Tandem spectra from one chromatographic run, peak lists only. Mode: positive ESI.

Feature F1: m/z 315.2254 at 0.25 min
292.9464:999 233.9908:678 245.0151:654 289.9803:654 203.0098:629 151.9601:617 95.0573:605 272.9808:592 137.0607:580 228.9970:580 235.0872:580 138.0551:568 112.8892:555 181.9537:555

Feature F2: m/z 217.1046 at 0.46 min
217.1050:999 132.1072:162 173.1317:154 125.0620:142 142.0236:137 199.1868:120 155.0996:118 215.0189:118 173.9956:115 117.0382:108 142.1184:103 177.0000:103 195.0127:103 201.1201:103

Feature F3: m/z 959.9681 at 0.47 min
829.0557:999 726.9454:944 724.3293:926 553.9781:890 168.0773:872 176.8740:799 270.1067:763 777.3018:726 827.0285:726 444.9265:690 632.0384:672 635.4954:599 723.7349:599 818.9842:599

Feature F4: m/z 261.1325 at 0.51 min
261.1287:999 243.1330:355 197.1244:320 221.0351:237 132.0038:181 187.0692:171 214.0745:171 202.0677:160 203.1356:160 215.1415:160 122.0271:143 132.1027:143 222.0382:143 112.9918:139

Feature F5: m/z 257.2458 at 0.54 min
239.1497:999 223.0499:572 257.2459:481 181.1019:403 131.0064:319 100.9872:277 150.0335:277 217.0049:271 238.0792:265 210.0779:259 152.0660:253 229.1339:253 237.2254:247 163.0329:241

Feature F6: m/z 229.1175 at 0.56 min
183.1102:999 229.1194:942 116.0734:755 118.0853:692 184.1165:297 138.0857:276 166.1092:239 185.1631:239 227.1648:239 227.0722:213 130.9973:208 167.0673:208 169.0409:208 177.8837:208

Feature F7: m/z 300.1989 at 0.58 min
283.1729:999 168.0720:285 130.9927:251 173.0988:251 257.0990:251 285.2000:251 208.0721:241 228.0536:241 283.0933:222 222.1388:212 258.2491:212 182.9061:208 211.0134:203 211.0828:203

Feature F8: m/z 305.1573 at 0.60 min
305.1532:999 257.1629:337 272.1284:320 289.0208:302 187.8374:296 270.1393:296 216.1350:267 219.1326:267 286.1420:267 175.0709:261 259.0653:261 216.9638:256 260.1684:256 127.1178:238

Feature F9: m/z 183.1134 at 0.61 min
181.0727:999 141.9652:492 181.0966:446 181.0484:407 181.1689:330 112.9515:323 139.0462:323 152.0685:277 124.0523:269 142.1160:238 146.9681:238 165.1258:230 165.0517:207 122.0908:161

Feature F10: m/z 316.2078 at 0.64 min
199.1503:999 201.1155:999 270.0086:928 134.9814:892 271.1577:892 227.0091:874 229.0044:839 119.8866:803 148.9896:785 180.9574:767 188.0121:749 211.1032:714 281.2549:714 298.1387:714

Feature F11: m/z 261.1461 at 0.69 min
132.0987:999 223.0507:708 168.9773:533 115.0894:500 190.0068:475 250.0767:466 173.0127:458 227.1742:441 131.0020:433 220.0795:433 241.0828:391 200.1628:383 244.1456:383 98.9794:375

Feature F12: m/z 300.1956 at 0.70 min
283.1797:999 201.8981:519 266.1118:511 282.2813:410 221.0312:403 97.9328:364 151.0959:318 168.9713:302 285.2791:302 141.1286:279 217.0139:271 227.8736:256 240.2492:256 281.2417:232

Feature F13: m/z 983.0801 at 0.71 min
922.0109:999 723.4142:580 487.5169:516 922.0956:462 446.9566:440 432.0211:408 436.3587:376 175.1158:354 508.3073:354 851.7986:344 927.5485:344 970.5415:344 842.2246:301 923.0083:269

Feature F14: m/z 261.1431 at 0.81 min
202.0563:999 132.1009:841 223.0407:841 196.0673:789 115.0167:771 168.9711:719 131.0041:649 198.1881:596 133.8899:579 259.2512:526 166.9740:509 220.0822:509 165.9964:491 131.9443:473

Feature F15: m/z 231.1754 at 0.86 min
229.1200:999 229.1505:436 229.0828:427 116.0705:245 183.1140:245 208.1182:236 184.0519:227 144.9917:223 229.0188:218 125.9918:209 152.9755:209 168.9997:209 183.0139:209 145.0085:204

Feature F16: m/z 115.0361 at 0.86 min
113.0277:999 97.0231:721 115.0385:708 97.9604:500 98.9537:500

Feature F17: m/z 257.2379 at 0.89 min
239.1492:999 211.1118:437 195.9086:420 254.1083:420 115.9577:386 172.1654:361 223.0712:361 197.0523:344 164.0280:327 165.0670:294 219.2151:294 179.0403:285 257.2415:285 166.9748:227

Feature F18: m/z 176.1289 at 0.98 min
130.9974:999 158.1169:964 120.1111:802 129.1227:720 158.9601:569 159.0742:523 147.0913:511 112.0166:500 158.0030:453 141.0482:349 113.0722:267 117.0469:198 176.1300:128

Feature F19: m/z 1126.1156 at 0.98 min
205.0975:999 205.1175:376 333.1319:344 853.3733:344 1034.5161:344 652.8455:318 899.9965:285 1010.1899:272 1031.2798:272 188.0759:266 370.0931:253 227.0242:246 986.9282:246 206.0906:240

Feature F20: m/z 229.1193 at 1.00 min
183.1129:999 229.1179:774 185.1633:601 116.0719:591 124.0647:580 112.9939:569 212.1773:569 213.1060:548 209.0811:537 199.0212:526 161.9650:516 111.0455:505 136.9679:505 169.0799:505

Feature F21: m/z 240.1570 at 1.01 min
222.1716:999 103.0193:970 203.9931:782 154.0876:753 170.0828:753 136.1075:738 130.9974:724 87.8643:694 177.9901:680 119.0882:637 179.1203:608 185.0983:608 165.9734:593 165.0543:535

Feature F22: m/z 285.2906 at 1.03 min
283.2675:999 199.2064:979 283.1251:958 168.0643:938 283.1637:918 247.2363:897 229.0585:877 110.0682:856 237.0484:856 215.0275:775 225.1208:775 283.0666:775 192.9780:754 110.1058:714

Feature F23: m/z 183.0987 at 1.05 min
183.0998:999 132.0815:419 139.0720:419 112.0249:384 141.9511:384 162.0915:370 124.0513:363 181.0768:342 120.1067:307 181.1662:272 164.9724:245 125.0552:238 109.0621:217 140.0453:189

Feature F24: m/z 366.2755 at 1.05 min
160.1306:999 232.1566:846 160.0709:540 232.0713:500 103.0960:469 115.0274:449 131.0656:428 146.0575:428 276.0260:398 233.1579:387 305.1723:387 188.0653:357 311.8346:316 300.0185:296

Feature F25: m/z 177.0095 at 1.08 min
158.1198:999 129.1128:967 175.1188:967 161.0519:913 159.0799:859 94.9951:537 120.1089:526 159.1156:526 96.0162:483 112.1134:473 115.0360:473 128.9825:473 177.0083:473 125.1154:462

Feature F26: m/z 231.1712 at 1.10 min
229.1184:999 120.0828:330 229.1732:314 116.0714:309 105.0328:288 188.0996:283 100.0176:263 192.9838:252 178.1256:242 183.1040:227 160.9450:221 179.9897:221 216.9377:221 82.9360:216

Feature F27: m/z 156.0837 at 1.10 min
112.0270:999 110.0692:479 103.0213:267 117.9681:267 93.0419:262 152.9805:249 131.0011:235 112.1093:230 120.0239:226 154.1148:212 108.0276:184 136.8771:180 151.9116:147

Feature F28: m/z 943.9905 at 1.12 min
898.0084:999 745.9495:847 768.9142:830 199.0715:813 866.4302:745 851.1180:694 130.9380:593 148.1138:593 592.9899:593 853.4420:593 850.3102:542 881.8366:525 677.9103:491 878.0054:457

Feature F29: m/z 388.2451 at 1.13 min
346.1732:999 143.0832:903 386.0772:903 132.1020:845 125.0997:787 388.2454:787 299.2803:749 294.9649:730 160.1263:691 259.1005:691 359.0203:691 368.1808:672 258.1147:653 299.0359:596

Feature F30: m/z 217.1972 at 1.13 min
217.1994:999 112.0270:778 157.0843:734 170.9637:661 94.0006:617 153.0664:602 85.9680:543 91.1153:543 123.0779:543 215.0888:338 130.9950:323 174.9944:176

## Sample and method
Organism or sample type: Homo sapiens
MS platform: maXis
Run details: extract: ethanol-water (1:1); clinical group: healthy; method: electrospray ionization (positive), C18 reverse phase, maXis Impact; material: skin swab
Data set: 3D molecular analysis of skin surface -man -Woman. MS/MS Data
